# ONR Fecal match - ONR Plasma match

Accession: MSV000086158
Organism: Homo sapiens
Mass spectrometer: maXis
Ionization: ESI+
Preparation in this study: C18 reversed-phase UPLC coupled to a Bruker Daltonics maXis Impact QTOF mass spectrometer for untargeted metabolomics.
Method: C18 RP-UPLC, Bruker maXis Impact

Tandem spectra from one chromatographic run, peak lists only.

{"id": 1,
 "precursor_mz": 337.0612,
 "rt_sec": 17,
 "peak_list": [[103.9835,5],[132.0022,47],[138.0515,10],[146.0181,36],[160.0338,6],[175.0444,22],[178.0079,24],[182.0397,5],[189.0607,6],[203.0758,32],[204.0232,73],[205.0278,6],[217.0552,10],[221.0504,11],[221.0855,7],[233.0503,22],[235.0647,9],[247.0638,9],[261.0452,14],[279.0558,68],[280.0583,6],[337.0610,100]]}

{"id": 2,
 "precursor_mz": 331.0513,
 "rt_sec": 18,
 "peak_list": [[109.9894,23],[124.0054,20],[126.0205,21],[128.0005,24],[139.0164,14],[142.0149,15],[153.0333,14],[155.0531,15],[160.0264,17],[164.0178,14],[181.0629,33],[183.0412,31],[199.0739,25],[207.0416,18],[213.0556,17],[225.0532,100],[243.0644,54],[251.0335,21],[269.0447,35],[287.0543,39],[305.0636,21],[331.0506,19]]}

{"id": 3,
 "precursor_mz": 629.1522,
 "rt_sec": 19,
 "peak_list": [[160.0589,2],[203.0756,1],[204.0232,5],[247.0664,1],[279.0547,3],[293.0981,1],[315.0786,11],[316.0802,2],[337.0613,100],[338.0647,12],[339.0656,2],[353.0275,2]]}

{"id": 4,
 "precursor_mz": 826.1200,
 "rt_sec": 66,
 "peak_list": [[188.0690,27],[189.0704,4],[203.0518,3],[205.0959,13],[206.0993,2],[249.0592,8],[622.0281,100],[623.0378,12]]}

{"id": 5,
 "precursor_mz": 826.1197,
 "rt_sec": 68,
 "peak_list": [[144.0809,3],[146.0554,3],[175.0370,3],[188.0690,33],[189.0751,3],[205.0960,16],[206.0942,3],[249.0603,10],[540.0021,3],[622.0289,100],[623.0349,17],[624.0335,3],[644.0173,3]]}

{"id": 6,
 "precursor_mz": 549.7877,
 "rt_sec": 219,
 "peak_list": [[86.0960,5],[110.0702,100],[111.0728,7],[130.0635,5],[158.0890,5],[159.0902,31],[165.0762,8],[169.0746,9],[170.0588,7],[175.1177,23],[216.1021,5],[246.1079,6],[251.1293,5],[271.1761,8],[296.1504,38],[297.1533,7],[306.1194,7],[316.1284,6],[324.1447,21],[339.1287,5],[357.1384,6],[549.7870,29]]}

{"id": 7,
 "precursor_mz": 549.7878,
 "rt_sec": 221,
 "peak_list": [[86.0954,4],[110.0702,100],[111.0722,6],[130.0643,7],[158.0910,8],[159.0905,25],[165.0760,12],[169.0751,10],[170.0609,5],[175.1175,19],[195.0861,6],[216.1015,6],[246.1081,6],[270.1062,4],[271.1740,11],[296.1489,37],[297.1520,5],[306.1197,9],[316.1295,4],[324.1452,20],[357.1406,5],[549.7873,22]]}

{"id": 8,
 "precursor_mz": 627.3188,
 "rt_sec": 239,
 "peak_list": [[569.3188,8],[624.0344,48],[625.0519,5],[627.3190,100]]}

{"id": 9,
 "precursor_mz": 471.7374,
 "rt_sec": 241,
 "peak_list": [[86.0959,81],[110.0703,100],[130.0634,8],[132.1001,35],[159.0905,54],[165.0760,17],[169.0750,15],[170.0584,9],[173.1289,11],[195.0876,14],[245.1862,11],[251.1294,10],[279.1249,9],[296.1496,73],[297.1514,20],[306.1193,40],[307.1169,9],[316.1300,13],[324.1449,71],[325.1475,13],[435.1779,23],[453.1865,12]]}

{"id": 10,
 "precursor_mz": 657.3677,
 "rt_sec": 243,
 "peak_list": [[321.2371,3],[655.3593,2],[657.3674,100]]}

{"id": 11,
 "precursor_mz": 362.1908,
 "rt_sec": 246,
 "peak_list": [[221.0820,23],[362.1917,100]]}

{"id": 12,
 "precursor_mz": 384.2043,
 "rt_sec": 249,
 "peak_list": [[162.0372,6],[331.2105,6],[381.6988,6],[384.2035,100]]}

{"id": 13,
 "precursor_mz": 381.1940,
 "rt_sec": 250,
 "peak_list": [[89.0588,100],[133.0861,45],[234.1446,74],[381.1951,47]]}

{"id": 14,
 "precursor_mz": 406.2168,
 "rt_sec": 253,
 "peak_list": [[246.1875,13],[251.0812,3],[406.2162,100]]}

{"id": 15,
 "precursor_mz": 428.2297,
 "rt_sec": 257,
 "peak_list": [[426.2333,8],[428.2284,100]]}

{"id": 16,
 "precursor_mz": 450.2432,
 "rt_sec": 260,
 "peak_list": [[89.0587,4],[110.0698,4],[447.2290,6],[450.2427,100]]}

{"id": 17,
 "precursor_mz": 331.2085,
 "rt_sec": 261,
 "peak_list": [[188.0675,2],[198.0812,2],[212.0969,2],[227.1153,5],[229.0730,2],[240.0872,2],[255.1119,15],[329.1951,8],[331.2077,100]]}

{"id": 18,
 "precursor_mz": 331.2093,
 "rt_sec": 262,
 "peak_list": [[210.0904,3],[212.1059,2],[215.1444,2],[218.9513,2],[227.1161,4],[240.0865,2],[241.0981,4],[255.1109,11],[329.1936,8],[331.2079,100]]}

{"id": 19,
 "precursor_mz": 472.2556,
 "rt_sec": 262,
 "peak_list": [[89.0603,2],[189.0421,2],[290.2109,3],[469.2489,4],[469.7537,3],[472.2567,100]]}

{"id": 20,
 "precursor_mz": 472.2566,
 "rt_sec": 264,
 "peak_list": [[469.2432,6],[469.7514,10],[472.2564,100]]}

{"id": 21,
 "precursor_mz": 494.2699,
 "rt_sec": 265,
 "peak_list": [[89.0579,1],[133.0851,1],[144.0750,1],[177.1138,1],[193.7970,2],[251.0771,1],[320.1474,1],[332.2218,1],[491.1639,1],[491.2671,3],[491.7603,3],[492.2972,4],[494.2695,100]]}

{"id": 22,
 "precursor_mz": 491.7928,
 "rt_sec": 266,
 "peak_list": [[133.0843,49],[295.2044,100],[300.2049,55],[355.0486,66],[490.2353,66]]}

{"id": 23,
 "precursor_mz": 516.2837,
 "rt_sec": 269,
 "peak_list": [[385.0500,4],[516.2822,100]]}

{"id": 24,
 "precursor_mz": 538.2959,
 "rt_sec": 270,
 "peak_list": [[166.0912,1],[177.1127,2],[535.2953,3],[535.7911,2],[538.2957,100]]}

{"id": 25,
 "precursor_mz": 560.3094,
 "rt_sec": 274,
 "peak_list": [[133.0852,6],[162.9975,5],[199.0206,10],[387.2180,26],[388.2183,6],[560.3079,100]]}

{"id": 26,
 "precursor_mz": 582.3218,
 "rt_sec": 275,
 "peak_list": [[299.1389,3],[582.3223,100]]}

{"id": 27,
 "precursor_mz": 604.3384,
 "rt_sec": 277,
 "peak_list": [[601.3221,3],[604.3357,100]]}

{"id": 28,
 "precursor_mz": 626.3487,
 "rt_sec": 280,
 "peak_list": [[291.9395,2],[393.9786,3],[394.9729,4],[456.9944,3],[476.9904,2],[478.9902,4],[541.0087,10],[542.0111,2],[559.0206,3],[622.0352,6],[623.0325,100],[624.0313,25],[624.3248,2],[626.3475,22]]}

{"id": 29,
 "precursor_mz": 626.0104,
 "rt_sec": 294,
 "peak_list": [[158.0773,1],[161.1280,2],[292.9191,1],[329.9561,2],[351.9597,2],[393.9694,2],[394.9783,2],[412.9839,2],[414.3070,3],[455.9926,2],[456.9877,2],[475.9842,1],[478.9983,4],[540.0074,4],[541.0095,7],[542.0034,3],[558.0239,2],[559.0258,3],[622.0248,11],[623.0321,100],[624.0319,22],[626.0134,4]]}

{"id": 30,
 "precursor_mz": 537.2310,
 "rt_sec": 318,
 "peak_list": [[113.9621,3],[161.1323,2],[199.0164,3],[341.2444,3],[359.2554,100],[360.2586,12],[361.2596,7],[377.2630,4],[474.1927,2],[518.2838,2],[535.2866,14]]}

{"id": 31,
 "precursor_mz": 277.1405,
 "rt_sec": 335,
 "peak_list": [[84.9594,8],[173.0526,22],[196.8603,4],[201.0453,100],[202.0500,8],[212.9460,4],[219.0554,38],[277.1382,11]]}

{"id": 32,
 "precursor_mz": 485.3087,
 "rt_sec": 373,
 "peak_list": [[80.9466,2],[135.0826,2],[483.2916,11],[485.3080,100]]}

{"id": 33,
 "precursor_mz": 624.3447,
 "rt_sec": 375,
 "peak_list": [[255.2096,9],[256.2128,2],[273.2201,2],[331.9530,2],[393.9706,3],[413.9754,2],[415.9721,2],[449.2543,1],[455.9878,2],[457.9848,1],[475.9955,2],[477.9868,4],[540.0057,10],[541.0073,1],[558.0182,5],[622.0285,100]]}

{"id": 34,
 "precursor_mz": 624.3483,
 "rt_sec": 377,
 "peak_list": [[255.2097,2],[331.9532,2],[351.9572,1],[393.9712,3],[413.9747,2],[415.9739,2],[455.9833,2],[475.9947,2],[477.9893,5],[540.0056,12],[541.0050,1],[558.0157,5],[622.0285,100]]}

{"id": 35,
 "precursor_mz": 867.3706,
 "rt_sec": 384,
 "peak_list": [[437.1942,12],[438.1999,6],[453.1664,100],[454.1734,37],[455.1670,10],[456.1742,5]]}

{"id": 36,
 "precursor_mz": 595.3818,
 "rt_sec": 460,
 "peak_list": [[113.0567,4],[595.3793,100]]}

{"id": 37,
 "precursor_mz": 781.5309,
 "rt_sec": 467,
 "peak_list": [[343.2201,4],[781.5312,100]]}

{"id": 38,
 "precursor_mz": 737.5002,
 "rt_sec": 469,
 "peak_list": [[343.2205,5],[437.1829,3],[735.4490,5],[737.5026,100]]}

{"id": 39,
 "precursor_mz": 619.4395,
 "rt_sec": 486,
 "peak_list": [[245.9343,4],[248.9766,3],[287.9514,5],[289.9436,8],[290.9229,4],[291.9368,4],[331.9539,13],[351.9621,5],[353.9580,4],[373.9680,4],[393.9690,20],[413.9741,11],[415.9704,16],[455.9852,20],[457.9833,6],[475.9936,24],[477.9885,46],[478.9884,4],[540.0065,100],[541.0154,6],[558.0175,25],[619.4389,93]]}

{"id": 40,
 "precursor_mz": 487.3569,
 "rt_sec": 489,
 "peak_list": [[121.1037,1],[331.2146,2],[485.3223,3],[487.3592,100]]}

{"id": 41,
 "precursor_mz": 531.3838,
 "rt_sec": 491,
 "peak_list": [[529.3500,11],[531.3871,100]]}

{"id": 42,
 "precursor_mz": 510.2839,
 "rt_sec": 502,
 "peak_list": [[321.2428,19],[339.2493,48],[340.2490,15],[378.8305,20],[451.3028,17],[453.2148,40],[510.2847,100]]}

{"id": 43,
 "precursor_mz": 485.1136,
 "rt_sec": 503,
 "peak_list": [[107.0835,8],[135.1173,6],[136.1166,4],[137.1300,5],[147.1140,5],[153.1271,19],[171.1361,5],[225.0544,4],[263.0464,34],[319.1088,59],[320.1165,6],[375.1719,100],[376.1751,18],[393.1860,6],[431.2339,14],[451.3040,10],[485.1176,17]]}

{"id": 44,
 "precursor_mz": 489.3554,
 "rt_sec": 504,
 "peak_list": [[121.0977,3],[135.1196,5],[151.1096,4],[153.1265,6],[159.1178,3],[217.0808,4],[263.0481,29],[281.0636,4],[319.1096,40],[320.1135,7],[343.2223,5],[375.1725,73],[376.1753,14],[431.2353,8],[432.2343,4],[451.3134,6],[487.3419,22],[489.3540,100]]}

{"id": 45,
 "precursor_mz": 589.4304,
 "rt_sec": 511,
 "peak_list": [[80.9472,4],[519.2641,7],[553.3392,5],[587.4889,6],[587.5464,48],[589.4286,100]]}

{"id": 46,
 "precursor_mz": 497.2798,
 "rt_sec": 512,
 "peak_list": [[95.0835,12],[313.2729,10],[441.2142,15],[494.5714,14],[497.2817,100]]}

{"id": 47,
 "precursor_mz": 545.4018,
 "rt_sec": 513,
 "peak_list": [[216.9232,3],[487.2734,3],[507.3085,3],[543.3691,3],[545.4012,100]]}

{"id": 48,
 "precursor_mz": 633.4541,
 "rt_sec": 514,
 "peak_list": [[337.2329,2],[343.2234,2],[519.2658,2],[633.4546,100]]}

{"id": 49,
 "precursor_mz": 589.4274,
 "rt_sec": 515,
 "peak_list": [[216.9199,2],[343.2133,1],[345.2411,2],[587.4126,2],[587.5493,25],[589.4275,100]]}

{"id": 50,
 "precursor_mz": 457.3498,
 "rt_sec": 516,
 "peak_list": [[177.0481,5],[319.2600,5],[343.2224,15],[417.2120,6],[457.3495,100]]}

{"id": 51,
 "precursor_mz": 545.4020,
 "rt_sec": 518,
 "peak_list": [[267.1198,2],[511.3356,3],[543.3295,2],[545.4029,100]]}

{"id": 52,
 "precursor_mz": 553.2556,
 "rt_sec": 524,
 "peak_list": [[80.9481,2],[298.3449,4],[419.1794,3],[550.6288,100],[551.6304,49],[553.2547,76]]}

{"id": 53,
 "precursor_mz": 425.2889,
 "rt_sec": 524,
 "peak_list": [[83.0871,5],[425.2863,100]]}

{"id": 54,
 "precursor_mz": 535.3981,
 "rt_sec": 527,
 "peak_list": [[93.0702,4],[101.0601,4],[339.2503,100],[340.2527,18],[499.3446,7],[532.3803,4],[533.3168,7],[533.3781,13],[535.3932,16]]}

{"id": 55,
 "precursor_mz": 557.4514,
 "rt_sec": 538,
 "peak_list": [[301.2107,100],[302.2144,20],[303.2166,2],[319.2196,1],[513.3543,1]]}

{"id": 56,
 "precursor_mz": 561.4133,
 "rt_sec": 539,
 "peak_list": [[140.0666,1],[197.0781,1],[281.1688,2],[281.2935,1],[282.2792,3],[283.1864,3],[299.3093,1],[301.2111,22],[302.2143,20],[303.2145,2],[309.3271,1],[310.3089,6],[337.2355,3],[339.2492,2],[543.3988,2],[544.4048,1],[558.3792,1],[559.1353,1],[559.3318,1],[559.4129,9],[559.5256,1],[561.4125,100]]}

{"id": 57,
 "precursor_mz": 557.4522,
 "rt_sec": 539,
 "peak_list": [[101.0592,2],[123.0412,3],[140.0661,3],[163.0702,2],[181.0829,3],[197.0767,3],[237.1119,2],[281.1678,2],[301.2108,100],[302.2141,16],[303.2195,2],[307.1523,2],[311.2922,2],[319.2184,2],[337.2332,3],[339.2485,2],[513.3536,8],[514.3520,5],[543.4026,2],[554.2601,2],[555.3229,2],[555.3624,3]]}

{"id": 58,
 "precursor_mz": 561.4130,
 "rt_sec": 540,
 "peak_list": [[137.0563,3],[209.0775,6],[223.0931,4],[281.1725,8],[281.2942,7],[282.2792,13],[299.3042,3],[301.2099,7],[309.3212,5],[310.3084,28],[311.3111,3],[327.3304,6],[337.2343,5],[339.2441,12],[543.4086,4],[544.4108,3],[559.1306,51],[559.3035,4],[559.4180,26],[559.5190,4],[561.4139,100]]}

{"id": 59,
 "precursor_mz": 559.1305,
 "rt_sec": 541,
 "peak_list": [[277.1355,3],[281.1673,5],[301.2102,11],[339.2529,5],[557.3117,3],[557.3737,5],[559.1298,100]]}

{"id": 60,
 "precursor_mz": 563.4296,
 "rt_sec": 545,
 "peak_list": [[123.0427,2],[149.1304,2],[181.1594,2],[247.1651,12],[247.2396,3],[248.1709,1],[265.2495,4],[281.2927,3],[282.2776,14],[283.2823,3],[299.3049,5],[309.3223,3],[310.3104,17],[311.3176,3],[327.3394,4],[339.2498,100],[340.2528,20],[341.2554,3],[561.1277,1],[561.3610,2],[561.4205,5],[563.4313,25]]}

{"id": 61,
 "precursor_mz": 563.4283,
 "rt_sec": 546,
 "peak_list": [[80.9470,2],[123.0398,2],[247.1656,14],[248.1633,1],[281.0980,1],[281.2930,4],[282.2787,23],[283.2819,2],[299.3039,4],[309.3244,3],[310.3097,24],[311.3129,3],[327.3368,4],[328.3379,1],[339.2500,100],[340.2556,12],[341.2541,2],[561.3609,1],[561.4155,4],[563.4271,26]]}

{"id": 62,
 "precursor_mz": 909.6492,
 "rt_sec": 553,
 "peak_list": [[909.6487,100]]}

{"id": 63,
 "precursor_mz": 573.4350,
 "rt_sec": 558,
 "peak_list": [[209.0779,8],[242.8479,6],[573.4333,100]]}
